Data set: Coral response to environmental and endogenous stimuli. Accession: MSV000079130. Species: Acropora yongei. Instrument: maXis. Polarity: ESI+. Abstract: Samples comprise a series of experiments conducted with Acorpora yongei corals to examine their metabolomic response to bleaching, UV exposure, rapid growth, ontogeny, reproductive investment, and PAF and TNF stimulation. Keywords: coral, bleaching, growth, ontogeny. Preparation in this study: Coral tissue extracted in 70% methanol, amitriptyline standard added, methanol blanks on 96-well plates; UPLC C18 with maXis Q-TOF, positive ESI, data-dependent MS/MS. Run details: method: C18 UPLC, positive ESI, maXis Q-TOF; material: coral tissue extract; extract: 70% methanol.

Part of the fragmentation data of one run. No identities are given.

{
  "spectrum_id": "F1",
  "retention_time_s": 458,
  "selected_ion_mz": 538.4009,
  "mass_to_charge": [104.107, 104.129, 105.111, 125.000, 184.073, 185.072, 186.079, 331.044, 351.703, 373.207, 397.222, 445.901, 520.407],
  "h": [100, 3, 7, 10, 34, 5, 2, 2, 2, 2, 3, 3, 3]
}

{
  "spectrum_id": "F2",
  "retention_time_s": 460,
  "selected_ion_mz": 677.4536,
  "mass_to_charge": [143.039, 153.089, 184.072, 200.952, 263.247, 291.925, 297.062, 315.162, 329.197, 341.310, 375.059, 435.150, 441.232, 489.353, 493.396, 502.216, 529.223, 561.388, 630.333, 635.370, 675.352, 675.416],
  "h": [30, 34, 100, 37, 31, 31, 32, 33, 31, 31, 30, 35, 36, 28, 31, 29, 29, 28, 34, 30, 45, 35]
}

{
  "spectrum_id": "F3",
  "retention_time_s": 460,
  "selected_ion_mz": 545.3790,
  "mass_to_charge": [109.102, 135.116, 170.081, 207.991, 227.987, 235.968, 265.009, 280.059, 289.072, 289.150, 313.272, 324.903, 341.324, 347.165, 354.308, 395.088, 476.282, 483.068, 487.279, 488.279, 494.282, 525.324],
  "h": [73, 74, 86, 65, 77, 85, 59, 73, 86, 61, 65, 65, 100, 96, 65, 68, 59, 63, 92, 81, 68, 69]
}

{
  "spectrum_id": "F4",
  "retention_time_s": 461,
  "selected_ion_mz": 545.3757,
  "mass_to_charge": [119.952, 166.049, 193.088, 201.954, 202.990, 203.180, 232.942, 238.113, 260.227, 263.098, 349.189, 358.869, 359.287, 383.337, 408.037, 455.221, 459.340, 487.294, 490.379, 503.305, 503.350, 516.309],
  "h": [71, 63, 70, 75, 77, 100, 77, 75, 60, 73, 66, 70, 67, 84, 85, 62, 89, 71, 62, 85, 67, 73]
}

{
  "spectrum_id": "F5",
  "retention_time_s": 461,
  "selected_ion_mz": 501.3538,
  "mass_to_charge": [139.080, 151.138, 173.061, 183.975, 184.075, 233.082, 252.142, 264.935, 289.127, 290.163, 297.182, 306.165, 313.177, 317.162, 319.136, 342.107, 385.303, 443.241, 454.385, 470.268, 471.244, 480.326],
  "h": [51, 68, 61, 65, 49, 52, 59, 63, 63, 53, 52, 71, 50, 100, 60, 50, 51, 48, 53, 46, 55, 59]
}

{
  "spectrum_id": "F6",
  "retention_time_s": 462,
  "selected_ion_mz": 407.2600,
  "mass_to_charge": [101.060, 105.003, 105.074, 138.089, 160.123, 169.045, 184.070, 187.147, 207.031, 207.108, 222.118, 226.910, 229.987, 233.073, 272.248, 281.193, 293.182, 295.150, 333.062, 338.228, 369.140, 391.281],
  "h": [38, 33, 100, 40, 44, 54, 89, 46, 43, 33, 38, 59, 36, 48, 38, 41, 39, 85, 34, 40, 41, 33]
}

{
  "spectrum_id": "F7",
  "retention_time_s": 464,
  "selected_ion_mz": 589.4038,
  "mass_to_charge": [96.083, 133.081, 137.022, 160.077, 207.991, 264.951, 266.141, 273.217, 280.132, 287.086, 305.264, 324.175, 336.342, 377.271, 391.146, 395.262, 403.159, 453.337, 487.365, 530.336, 536.454, 555.350],
  "h": [72, 72, 80, 78, 74, 93, 72, 78, 100, 100, 92, 78, 74, 76, 72, 74, 89, 86, 78, 82, 88, 72]
}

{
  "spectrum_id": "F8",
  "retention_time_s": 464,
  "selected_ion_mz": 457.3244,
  "mass_to_charge": [119.091, 133.111, 141.070, 143.022, 144.940, 151.116, 183.096, 194.057, 210.964, 212.153, 216.137, 217.157, 248.148, 295.196, 296.197, 300.071, 309.160, 313.201, 331.214, 333.032, 349.226, 411.287],
  "h": [51, 52, 53, 52, 55, 61, 56, 67, 59, 57, 60, 52, 63, 54, 72, 61, 56, 100, 92, 56, 58, 65]
}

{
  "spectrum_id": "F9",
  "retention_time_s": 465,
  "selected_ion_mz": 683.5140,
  "mass_to_charge": [119.047, 200.950, 226.945, 256.256, 265.974, 266.169, 284.246, 303.100, 319.202, 338.233, 344.680, 353.263, 354.266, 371.144, 377.308, 389.092, 404.313, 435.692, 472.760, 530.311, 556.473, 624.399],
  "h": [16, 15, 22, 16, 15, 15, 17, 19, 16, 15, 17, 100, 36, 18, 16, 16, 16, 18, 15, 17, 23, 18]
}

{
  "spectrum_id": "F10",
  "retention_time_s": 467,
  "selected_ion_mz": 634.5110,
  "mass_to_charge": [158.960, 184.072, 197.078, 289.156, 304.261, 317.168, 331.145, 344.155, 351.180, 351.213, 351.246, 353.263, 354.266, 366.221, 368.247, 374.233, 419.332, 423.208, 467.228, 533.386, 568.301, 575.473],
  "h": [15, 16, 14, 14, 41, 21, 14, 14, 13, 13, 18, 100, 38, 16, 17, 13, 14, 17, 15, 17, 15, 13]
}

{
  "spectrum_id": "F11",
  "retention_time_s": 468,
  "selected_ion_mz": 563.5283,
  "mass_to_charge": [100.075, 104.109, 109.101, 111.116, 121.102, 128.108, 142.122, 149.133, 153.128, 156.136, 165.160, 184.073, 184.170, 212.200, 226.251, 247.241, 265.250, 266.257, 282.279, 283.281, 284.284, 373.223],
  "h": [7, 10, 7, 8, 11, 8, 13, 8, 7, 7, 7, 29, 7, 7, 6, 21, 29, 8, 100, 19, 7, 7]
}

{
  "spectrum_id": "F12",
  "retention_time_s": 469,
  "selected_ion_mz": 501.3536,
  "mass_to_charge": [137.062, 149.131, 151.109, 158.959, 180.962, 222.189, 226.951, 229.077, 265.107, 273.128, 282.907, 286.163, 292.892, 306.831, 326.106, 403.203, 406.174, 411.300, 414.235, 417.193, 469.803, 499.402],
  "h": [54, 100, 58, 58, 61, 60, 96, 54, 57, 55, 67, 69, 61, 67, 54, 58, 57, 54, 59, 96, 59, 62]
}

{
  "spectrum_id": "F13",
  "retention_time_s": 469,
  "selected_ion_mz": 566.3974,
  "mass_to_charge": [104.107, 108.042, 125.000, 131.085, 184.075, 185.080, 191.143, 226.949, 233.943, 262.934, 282.271, 285.164, 289.147, 339.184, 342.306, 343.316, 383.354, 384.364, 396.351, 464.388, 469.359, 521.310],
  "h": [39, 17, 18, 19, 100, 45, 22, 25, 18, 17, 20, 21, 19, 17, 39, 17, 25, 21, 17, 17, 22, 17]
}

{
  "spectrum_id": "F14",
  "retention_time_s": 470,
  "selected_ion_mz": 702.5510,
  "mass_to_charge": [128.110, 221.937, 226.948, 236.923, 247.133, 271.129, 289.152, 303.906, 304.262, 305.264, 306.266, 349.122, 362.706, 419.261, 425.170, 501.374, 511.347, 520.509, 553.280, 601.394, 649.190, 700.446],
  "h": [8, 7, 18, 8, 8, 7, 10, 9, 100, 29, 15, 9, 8, 8, 9, 7, 8, 8, 8, 8, 7, 7]
}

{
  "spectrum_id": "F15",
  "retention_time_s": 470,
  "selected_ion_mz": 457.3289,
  "mass_to_charge": [111.080, 121.025, 133.099, 141.051, 145.100, 147.111, 151.106, 167.081, 170.048, 184.078, 245.041, 251.025, 266.999, 271.082, 283.251, 316.319, 359.034, 372.147, 423.296, 437.132, 437.349, 455.316],
  "h": [69, 70, 79, 74, 58, 63, 58, 64, 65, 67, 67, 57, 71, 75, 63, 51, 61, 50, 60, 61, 100, 61]
}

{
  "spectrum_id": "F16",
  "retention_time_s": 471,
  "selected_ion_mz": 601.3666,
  "mass_to_charge": [175.133, 184.086, 200.147, 208.169, 259.161, 262.924, 265.262, 277.215, 317.240, 319.064, 321.169, 323.155, 337.115, 432.294, 448.270, 449.295, 463.264, 469.254, 511.441, 516.304, 534.381, 554.239],
  "h": [89, 84, 96, 74, 84, 70, 70, 70, 73, 74, 64, 64, 66, 85, 67, 68, 64, 99, 100, 71, 71, 71]
}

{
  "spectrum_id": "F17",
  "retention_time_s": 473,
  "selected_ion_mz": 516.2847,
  "mass_to_charge": [132.059, 145.997, 148.027, 149.126, 174.937, 176.992, 192.000, 248.024, 261.051, 317.250, 334.889, 342.305, 404.049, 427.251, 430.365, 431.346, 441.315, 445.267, 445.346, 446.268, 483.312, 492.336],
  "h": [17, 35, 16, 17, 16, 100, 17, 32, 19, 17, 19, 15, 20, 25, 17, 21, 16, 100, 16, 80, 20, 19]
}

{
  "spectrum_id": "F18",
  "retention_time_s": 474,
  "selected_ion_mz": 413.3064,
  "mass_to_charge": [105.067, 106.073, 109.095, 119.086, 121.095, 131.084, 145.108, 146.108, 161.132, 172.961, 173.139, 184.120, 197.014, 213.174, 241.199, 279.213, 281.231, 313.271, 345.194, 351.300, 365.260, 395.779],
  "h": [69, 55, 56, 62, 100, 71, 66, 55, 72, 58, 53, 55, 65, 77, 67, 56, 58, 57, 56, 54, 58, 56]
}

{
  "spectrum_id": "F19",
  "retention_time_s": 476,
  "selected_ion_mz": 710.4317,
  "mass_to_charge": [121.099, 129.048, 157.042, 167.150, 173.024, 184.071, 241.176, 244.119, 267.270, 268.265, 272.183, 341.299, 372.134, 401.218, 428.247, 474.350, 502.705, 525.446, 525.619, 526.459, 527.455, 628.424],
  "h": [9, 10, 10, 11, 10, 9, 24, 9, 10, 9, 14, 15, 8, 8, 8, 8, 8, 100, 8, 36, 8, 8]
}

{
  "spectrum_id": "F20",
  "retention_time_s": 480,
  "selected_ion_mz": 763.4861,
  "mass_to_charge": [164.115, 169.044, 184.074, 207.994, 213.109, 228.957, 293.135, 296.250, 299.052, 300.203, 313.026, 324.277, 353.914, 365.190, 405.312, 439.158, 475.189, 484.246, 506.391, 553.434, 661.253, 761.485],
  "h": [45, 48, 100, 39, 43, 48, 41, 41, 49, 41, 45, 44, 44, 45, 42, 42, 41, 42, 82, 45, 48, 41]
}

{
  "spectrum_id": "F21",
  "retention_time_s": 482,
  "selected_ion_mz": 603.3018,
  "mass_to_charge": [120.967, 144.070, 183.055, 184.071, 207.964, 228.948, 301.042, 319.051, 327.911, 337.067, 341.285, 398.374, 429.272, 483.362, 495.258, 505.346, 506.351, 506.390, 507.349, 510.228, 600.327, 601.355],
  "h": [14, 9, 9, 9, 9, 9, 11, 11, 11, 11, 9, 10, 9, 13, 10, 100, 43, 9, 24, 10, 9, 11]
}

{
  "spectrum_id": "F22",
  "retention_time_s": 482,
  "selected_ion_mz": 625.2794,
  "mass_to_charge": [124.937, 133.099, 139.112, 169.147, 184.068, 198.968, 200.949, 216.927, 223.123, 263.161, 264.124, 281.117, 294.320, 341.037, 393.281, 465.234, 465.328, 466.330, 467.321, 477.309, 523.351, 623.367],
  "h": [56, 51, 50, 55, 60, 50, 86, 60, 58, 50, 48, 52, 64, 100, 48, 72, 62, 88, 79, 52, 67, 70]
}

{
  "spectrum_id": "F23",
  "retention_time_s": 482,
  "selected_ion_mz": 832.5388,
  "mass_to_charge": [123.080, 168.077, 179.139, 184.073, 193.161, 204.042, 310.269, 339.290, 342.315, 431.283, 435.330, 451.320, 467.301, 589.434, 635.537, 745.269, 777.413, 816.417, 828.559, 829.448, 829.508, 830.519],
  "h": [15, 18, 16, 100, 17, 16, 15, 19, 18, 14, 17, 16, 18, 14, 15, 16, 16, 15, 14, 16, 29, 19]
}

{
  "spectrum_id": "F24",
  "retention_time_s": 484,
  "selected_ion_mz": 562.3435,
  "mass_to_charge": [159.079, 172.135, 194.112, 206.109, 220.935, 226.951, 263.133, 267.171, 340.169, 352.323, 359.203, 402.107, 419.215, 421.299, 431.371, 441.302, 443.336, 444.234, 471.295, 528.315, 559.432, 560.077],
  "h": [100, 94, 59, 64, 56, 64, 90, 56, 56, 72, 60, 91, 69, 65, 92, 58, 77, 60, 59, 65, 100, 71]
}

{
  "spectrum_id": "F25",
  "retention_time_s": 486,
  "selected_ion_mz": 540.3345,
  "mass_to_charge": [129.988, 157.054, 165.068, 181.052, 191.071, 200.954, 226.948, 259.100, 268.940, 337.173, 337.912, 343.853, 423.365, 468.771, 469.335, 471.247, 497.290, 524.498, 535.232, 537.321, 538.327, 538.405],
  "h": [64, 58, 49, 72, 75, 54, 52, 57, 53, 58, 53, 52, 53, 60, 50, 54, 52, 57, 50, 75, 61, 100]
}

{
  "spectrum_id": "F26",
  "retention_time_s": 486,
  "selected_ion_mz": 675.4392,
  "mass_to_charge": [151.108, 161.128, 184.077, 199.115, 231.207, 245.085, 252.151, 256.273, 265.265, 276.238, 279.193, 287.197, 320.854, 333.126, 367.328, 371.011, 378.318, 394.336, 433.291, 482.341, 506.286, 575.396],
  "h": [53, 61, 62, 51, 64, 56, 60, 60, 56, 100, 52, 57, 51, 61, 57, 60, 61, 55, 57, 64, 54, 54]
}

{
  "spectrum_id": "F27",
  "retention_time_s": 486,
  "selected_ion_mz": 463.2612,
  "mass_to_charge": [105.065, 109.114, 142.076, 153.087, 170.003, 209.019, 221.113, 239.124, 261.190, 278.910, 291.044, 327.184, 341.301, 355.222, 356.220, 371.229, 393.182, 396.251, 397.285, 408.337, 436.354, 461.362],
  "h": [43, 48, 45, 49, 45, 50, 37, 38, 40, 38, 36, 42, 43, 100, 80, 44, 37, 52, 46, 44, 40, 65]
}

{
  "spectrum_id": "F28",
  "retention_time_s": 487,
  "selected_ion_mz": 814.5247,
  "mass_to_charge": [109.108, 125.000, 184.072, 205.159, 207.056, 283.017, 297.270, 310.298, 328.107, 339.285, 341.312, 382.288, 399.323, 413.262, 444.855, 469.913, 477.241, 545.102, 561.406, 588.350, 611.449, 626.461],
  "h": [16, 16, 100, 14, 15, 13, 14, 14, 19, 16, 17, 19, 15, 25, 13, 13, 15, 16, 17, 14, 13, 16]
}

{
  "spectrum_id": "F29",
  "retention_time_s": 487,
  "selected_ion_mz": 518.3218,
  "mass_to_charge": [130.156, 175.952, 226.957, 247.183, 249.158, 254.140, 315.703, 335.316, 337.144, 339.279, 345.239, 382.129, 405.279, 431.388, 442.470, 453.340, 479.349, 483.286, 484.306, 516.303, 516.337, 516.373],
  "h": [63, 56, 66, 70, 57, 74, 64, 56, 58, 57, 61, 70, 57, 63, 57, 66, 56, 70, 64, 82, 82, 100]
}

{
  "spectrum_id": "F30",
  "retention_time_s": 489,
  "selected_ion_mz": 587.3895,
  "mass_to_charge": [69.953, 105.035, 120.961, 122.058, 128.069, 142.946, 152.028, 159.969, 167.066, 177.047, 184.072, 207.068, 218.873, 250.102, 273.151, 283.128, 373.303, 515.315, 518.331, 521.327, 545.312, 585.357],
  "h": [100, 68, 68, 70, 75, 69, 68, 59, 81, 65, 70, 83, 73, 65, 69, 86, 70, 63, 70, 64, 65, 68]
}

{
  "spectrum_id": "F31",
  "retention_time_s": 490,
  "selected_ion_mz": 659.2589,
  "mass_to_charge": [243.152, 268.159, 279.215, 314.264, 352.228, 376.326, 377.334, 391.177, 395.080, 407.271, 420.771, 469.364, 498.484, 516.480, 517.478, 518.473, 534.172, 534.487, 534.531, 535.487, 536.500, 641.498],
  "h": [19, 18, 24, 20, 18, 19, 24, 30, 19, 21, 19, 19, 19, 46, 30, 20, 22, 100, 19, 54, 24, 18]
}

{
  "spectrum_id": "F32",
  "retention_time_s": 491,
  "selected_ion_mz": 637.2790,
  "mass_to_charge": [152.070, 165.123, 205.154, 214.150, 220.940, 226.952, 294.947, 335.089, 394.099, 426.790, 443.373, 489.297, 519.368, 525.175, 526.187, 579.424, 581.246, 581.341, 582.250, 583.237, 593.424, 635.409],
  "h": [11, 12, 11, 11, 12, 21, 11, 11, 13, 12, 15, 11, 12, 49, 22, 14, 100, 13, 20, 17, 13, 14]
}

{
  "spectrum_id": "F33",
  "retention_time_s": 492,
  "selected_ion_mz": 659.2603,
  "mass_to_charge": [123.123, 155.014, 183.207, 205.077, 208.000, 226.957, 238.179, 267.062, 280.271, 304.921, 305.102, 340.293, 377.299, 381.229, 413.281, 443.293, 534.488, 535.496, 536.509, 589.281, 604.367, 657.358],
  "h": [65, 61, 56, 56, 55, 60, 59, 53, 63, 55, 58, 59, 57, 65, 58, 55, 100, 83, 60, 57, 56, 61]
}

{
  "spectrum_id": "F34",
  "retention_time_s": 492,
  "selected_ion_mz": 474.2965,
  "mass_to_charge": [163.116, 166.088, 166.165, 167.079, 175.083, 184.073, 184.124, 217.143, 269.046, 283.263, 337.709, 338.251, 353.144, 408.010, 408.786, 413.281, 429.243, 429.318, 441.276, 441.339, 471.821, 472.249],
  "h": [84, 89, 84, 100, 81, 70, 76, 90, 87, 83, 81, 74, 97, 77, 80, 86, 80, 70, 79, 74, 96, 76]
}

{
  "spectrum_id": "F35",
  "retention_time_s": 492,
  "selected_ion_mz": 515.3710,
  "mass_to_charge": [107.987, 133.098, 143.085, 158.969, 192.000, 199.145, 218.065, 261.069, 281.103, 290.110, 301.138, 307.114, 313.019, 336.675, 361.192, 384.188, 427.256, 445.273, 449.259, 474.807, 497.196, 501.402],
  "h": [68, 71, 94, 96, 78, 87, 67, 97, 68, 78, 67, 75, 83, 80, 90, 74, 75, 78, 86, 100, 71, 75]
}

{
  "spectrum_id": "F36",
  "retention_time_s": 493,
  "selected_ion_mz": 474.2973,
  "mass_to_charge": [133.100, 195.101, 198.101, 200.951, 265.146, 272.234, 298.976, 321.009, 324.918, 347.206, 352.066, 356.009, 374.262, 409.248, 433.284, 435.289, 443.720, 457.381, 471.193, 471.275, 471.369, 472.363],
  "h": [31, 27, 28, 74, 31, 33, 28, 28, 39, 31, 28, 29, 28, 30, 28, 28, 27, 28, 31, 28, 100, 55]
}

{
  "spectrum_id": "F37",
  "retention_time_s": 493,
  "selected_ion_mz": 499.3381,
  "mass_to_charge": [104.966, 151.111, 158.964, 176.968, 206.098, 223.130, 224.930, 226.949, 238.903, 271.247, 297.055, 371.256, 398.879, 439.312, 440.321, 455.310, 457.330, 457.410, 458.323, 459.332, 496.325, 497.356],
  "h": [31, 25, 30, 22, 28, 30, 22, 43, 29, 27, 28, 25, 39, 25, 36, 27, 100, 21, 26, 24, 24, 21]
}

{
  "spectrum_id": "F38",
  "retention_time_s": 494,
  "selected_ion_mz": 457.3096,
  "mass_to_charge": [91.053, 147.111, 159.114, 166.077, 189.129, 193.085, 198.044, 211.074, 220.865, 228.141, 231.078, 259.069, 267.058, 271.204, 313.212, 329.175, 397.223, 411.328, 439.325, 440.325, 453.333, 455.329],
  "h": [10, 9, 9, 12, 8, 10, 8, 10, 9, 10, 8, 10, 8, 8, 8, 9, 8, 9, 16, 10, 11, 100]
}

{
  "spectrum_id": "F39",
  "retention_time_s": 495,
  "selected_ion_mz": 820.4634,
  "mass_to_charge": [123.127, 184.073, 230.933, 259.931, 277.181, 286.210, 342.308, 364.210, 407.273, 483.353, 551.357, 559.283, 617.479, 618.483, 619.499, 623.055, 635.490, 636.479, 802.469, 802.513, 817.552, 818.559],
  "h": [11, 38, 11, 14, 43, 11, 11, 15, 11, 12, 11, 11, 100, 55, 23, 11, 32, 29, 14, 13, 12, 23]
}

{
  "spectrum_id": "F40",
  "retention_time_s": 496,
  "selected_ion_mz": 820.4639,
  "mass_to_charge": [151.111, 184.072, 271.237, 277.184, 309.070, 379.276, 382.204, 396.327, 427.319, 437.316, 526.287, 545.313, 617.474, 618.490, 619.491, 635.488, 636.492, 761.502, 763.517, 817.384, 817.591, 818.596],
  "h": [13, 40, 13, 28, 14, 14, 13, 14, 13, 13, 15, 14, 100, 42, 19, 21, 15, 14, 15, 13, 21, 14]
}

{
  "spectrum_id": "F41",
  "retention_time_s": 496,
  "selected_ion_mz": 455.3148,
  "mass_to_charge": [107.048, 111.082, 113.062, 125.098, 153.127, 181.090, 189.017, 194.992, 208.175, 209.085, 243.086, 278.131, 284.181, 285.188, 293.226, 341.204, 357.035, 395.242, 395.302, 396.300, 397.172, 453.311],
  "h": [64, 66, 67, 71, 63, 76, 61, 71, 55, 85, 57, 67, 60, 62, 79, 68, 56, 67, 61, 62, 62, 100]
}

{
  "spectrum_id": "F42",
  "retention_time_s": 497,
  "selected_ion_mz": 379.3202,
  "mass_to_charge": [105.070, 107.086, 109.101, 117.069, 124.119, 128.062, 131.086, 133.101, 143.086, 145.100, 147.116, 149.132, 157.100, 158.105, 159.117, 160.118, 161.132, 173.131, 187.149, 199.148, 213.163, 295.243],
  "h": [57, 48, 37, 27, 27, 25, 49, 62, 46, 77, 64, 37, 100, 24, 90, 36, 33, 26, 31, 38, 37, 24]
}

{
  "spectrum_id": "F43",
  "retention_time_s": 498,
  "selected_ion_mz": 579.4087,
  "mass_to_charge": [104.101, 135.121, 137.134, 142.122, 175.038, 184.074, 199.096, 226.110, 298.184, 301.211, 302.216, 303.220, 309.105, 319.232, 329.204, 373.304, 408.326, 415.248, 442.261, 487.334, 536.302, 577.391],
  "h": [5, 5, 5, 19, 5, 15, 7, 6, 5, 100, 36, 5, 5, 6, 5, 5, 5, 5, 5, 5, 5, 10]
}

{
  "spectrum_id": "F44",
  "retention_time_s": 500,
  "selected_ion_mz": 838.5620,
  "mass_to_charge": [182.020, 207.027, 221.175, 226.949, 250.186, 265.203, 286.156, 391.322, 393.297, 413.865, 451.267, 466.356, 495.308, 618.343, 631.307, 656.556, 672.439, 762.115, 777.460, 780.490, 781.502, 835.568],
  "h": [78, 59, 60, 85, 62, 62, 77, 68, 67, 66, 68, 59, 60, 67, 59, 59, 65, 68, 100, 80, 71, 69]
}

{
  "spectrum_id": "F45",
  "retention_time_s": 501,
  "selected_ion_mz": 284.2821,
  "mass_to_charge": [88.075, 93.069, 97.066, 97.102, 99.100, 102.093, 107.087, 109.100, 111.073, 114.091, 116.110, 130.122, 144.136, 159.082, 181.160, 186.179, 187.193, 200.201, 217.221, 228.243, 229.233, 242.243],
  "h": [33, 24, 47, 26, 42, 100, 50, 43, 41, 31, 78, 29, 43, 35, 38, 16, 42, 27, 44, 36, 32, 38]
}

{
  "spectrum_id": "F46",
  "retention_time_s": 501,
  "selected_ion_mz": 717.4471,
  "mass_to_charge": [123.052, 158.971, 184.081, 215.053, 219.106, 226.951, 239.959, 263.085, 294.936, 302.226, 307.260, 349.275, 380.956, 415.192, 430.918, 438.232, 489.379, 613.855, 698.356, 714.255, 714.446, 715.464],
  "h": [69, 70, 98, 64, 79, 100, 61, 73, 63, 61, 68, 66, 64, 64, 61, 62, 90, 88, 60, 60, 64, 73]
}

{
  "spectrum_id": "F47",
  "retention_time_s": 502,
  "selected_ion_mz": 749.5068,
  "mass_to_charge": [157.140, 165.053, 184.075, 235.024, 253.107, 303.740, 306.275, 321.273, 324.179, 329.241, 399.268, 413.195, 463.284, 467.123, 503.337, 528.784, 543.168, 548.296, 561.382, 567.464, 631.349, 661.351],
  "h": [51, 47, 63, 53, 49, 49, 49, 50, 50, 51, 66, 55, 100, 57, 51, 48, 55, 47, 48, 56, 58, 50]
}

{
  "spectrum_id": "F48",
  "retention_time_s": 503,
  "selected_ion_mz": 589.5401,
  "mass_to_charge": [121.073, 135.003, 153.077, 158.958, 167.030, 168.065, 209.040, 251.119, 295.144, 297.127, 304.262, 305.135, 306.274, 307.183, 307.278, 327.149, 335.149, 443.237, 520.314, 529.379, 531.328, 586.414],
  "h": [17, 15, 17, 15, 18, 15, 19, 17, 15, 15, 19, 15, 100, 18, 31, 16, 19, 17, 15, 30, 15, 16]
}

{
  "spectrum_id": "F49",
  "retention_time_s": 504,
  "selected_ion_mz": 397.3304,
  "mass_to_charge": [107.086, 110.100, 117.069, 119.083, 123.116, 137.133, 145.103, 159.116, 161.129, 172.114, 173.130, 175.144, 185.128, 187.144, 199.146, 201.163, 205.156, 225.159, 229.193, 255.213, 279.206, 395.332],
  "h": [51, 31, 48, 29, 49, 35, 33, 100, 44, 29, 40, 30, 30, 29, 35, 30, 30, 28, 29, 28, 62, 29]
}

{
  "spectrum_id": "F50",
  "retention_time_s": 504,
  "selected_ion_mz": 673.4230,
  "mass_to_charge": [104.105, 121.104, 197.974, 200.946, 237.106, 267.099, 277.138, 282.251, 284.244, 309.209, 319.085, 327.218, 363.092, 384.163, 451.322, 480.350, 521.422, 575.379, 577.424, 592.296, 593.430, 671.443],
  "h": [59, 79, 71, 69, 68, 57, 61, 67, 66, 67, 66, 100, 73, 63, 62, 77, 67, 57, 74, 59, 72, 60]
}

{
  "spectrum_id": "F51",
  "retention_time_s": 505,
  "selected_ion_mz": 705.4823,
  "mass_to_charge": [121.068, 135.079, 188.043, 226.951, 235.122, 247.048, 254.080, 255.023, 263.052, 270.162, 279.136, 294.932, 416.213, 423.328, 432.906, 435.320, 474.337, 559.381, 582.480, 601.410, 625.401, 703.438],
  "h": [63, 58, 75, 84, 70, 58, 85, 78, 69, 69, 62, 57, 65, 67, 63, 58, 58, 85, 59, 65, 62, 100]
}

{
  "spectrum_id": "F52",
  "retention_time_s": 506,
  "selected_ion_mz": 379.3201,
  "mass_to_charge": [94.072, 119.083, 147.117, 151.143, 155.085, 157.100, 158.106, 159.115, 163.143, 173.137, 175.143, 184.987, 185.007, 203.194, 211.147, 213.162, 221.137, 251.173, 253.195, 275.171, 321.208, 377.313],
  "h": [20, 22, 37, 22, 23, 100, 24, 43, 20, 25, 22, 21, 20, 22, 20, 24, 19, 28, 22, 20, 23, 31]
}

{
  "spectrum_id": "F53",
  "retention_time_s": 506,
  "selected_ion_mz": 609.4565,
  "mass_to_charge": [145.066, 158.111, 172.143, 181.154, 184.069, 185.147, 200.948, 225.105, 227.131, 243.151, 280.261, 297.202, 323.112, 325.197, 327.224, 328.230, 336.920, 354.250, 383.204, 414.335, 567.340, 590.588],
  "h": [10, 10, 9, 9, 9, 15, 20, 9, 10, 13, 9, 10, 9, 9, 100, 25, 9, 9, 9, 9, 10, 9]
}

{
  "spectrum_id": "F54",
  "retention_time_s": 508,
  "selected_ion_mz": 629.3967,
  "mass_to_charge": [145.064, 165.089, 179.092, 180.063, 184.070, 191.069, 191.118, 207.119, 226.077, 226.949, 234.104, 288.927, 301.106, 320.250, 353.913, 372.739, 421.338, 445.284, 480.718, 481.325, 610.895, 624.417],
  "h": [54, 51, 60, 52, 96, 64, 50, 52, 55, 91, 51, 100, 50, 53, 50, 51, 62, 80, 56, 50, 50, 60]
}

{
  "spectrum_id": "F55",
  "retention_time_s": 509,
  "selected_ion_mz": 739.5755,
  "mass_to_charge": [184.071, 195.176, 226.948, 269.213, 270.217, 341.311, 353.113, 378.923, 381.148, 381.296, 382.299, 383.208, 383.303, 384.866, 424.374, 461.117, 483.296, 528.358, 553.485, 554.491, 639.290, 640.367],
  "h": [6, 3, 5, 6, 5, 4, 3, 3, 3, 100, 28, 4, 10, 3, 4, 3, 3, 4, 15, 6, 3, 3]
}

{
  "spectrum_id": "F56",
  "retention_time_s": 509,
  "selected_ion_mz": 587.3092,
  "mass_to_charge": [145.064, 187.106, 221.037, 225.076, 227.078, 249.259, 268.269, 280.267, 303.057, 321.057, 443.251, 459.242, 462.297, 467.368, 468.371, 489.355, 490.356, 491.353, 504.338, 529.368, 585.393, 585.463],
  "h": [23, 20, 19, 21, 19, 21, 23, 20, 31, 23, 30, 19, 19, 34, 37, 100, 51, 26, 19, 29, 92, 36]
}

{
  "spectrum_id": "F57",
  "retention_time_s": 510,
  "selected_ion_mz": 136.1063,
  "mass_to_charge": [94.064, 102.000, 106.065, 106.094, 107.068, 115.055, 118.065, 120.080, 121.088, 121.114, 122.093, 123.025, 134.093, 134.114],
  "h": [17, 17, 41, 13, 13, 6, 13, 57, 100, 15, 15, 9, 14, 18]
}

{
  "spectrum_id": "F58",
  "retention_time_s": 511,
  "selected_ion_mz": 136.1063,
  "mass_to_charge": [46.011, 97.082, 106.065, 107.072, 115.053, 120.080, 120.950, 121.089, 122.088, 134.094],
  "h": [21, 14, 47, 9, 14, 100, 8, 44, 38, 36]
}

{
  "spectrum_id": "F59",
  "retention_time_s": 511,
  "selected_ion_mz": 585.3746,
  "mass_to_charge": [107.972, 124.993, 152.064, 181.156, 183.061, 195.178, 207.107, 220.128, 227.134, 361.228, 395.320, 399.219, 433.320, 445.228, 465.304, 467.367, 469.387, 489.361, 490.347, 551.374, 580.709, 583.410],
  "h": [47, 48, 55, 49, 47, 50, 55, 56, 53, 46, 47, 47, 49, 72, 46, 100, 47, 92, 87, 57, 48, 57]
}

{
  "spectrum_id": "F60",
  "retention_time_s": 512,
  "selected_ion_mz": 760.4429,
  "mass_to_charge": [120.964, 167.084, 193.082, 207.997, 216.925, 265.206, 288.927, 333.147, 453.321, 475.738, 486.336, 493.308, 497.374, 517.308, 519.478, 573.443, 575.455, 576.460, 577.469, 641.397, 671.448, 739.561],
  "h": [20, 20, 20, 100, 20, 19, 18, 18, 19, 24, 21, 22, 20, 25, 20, 20, 25, 33, 20, 20, 18, 20]
}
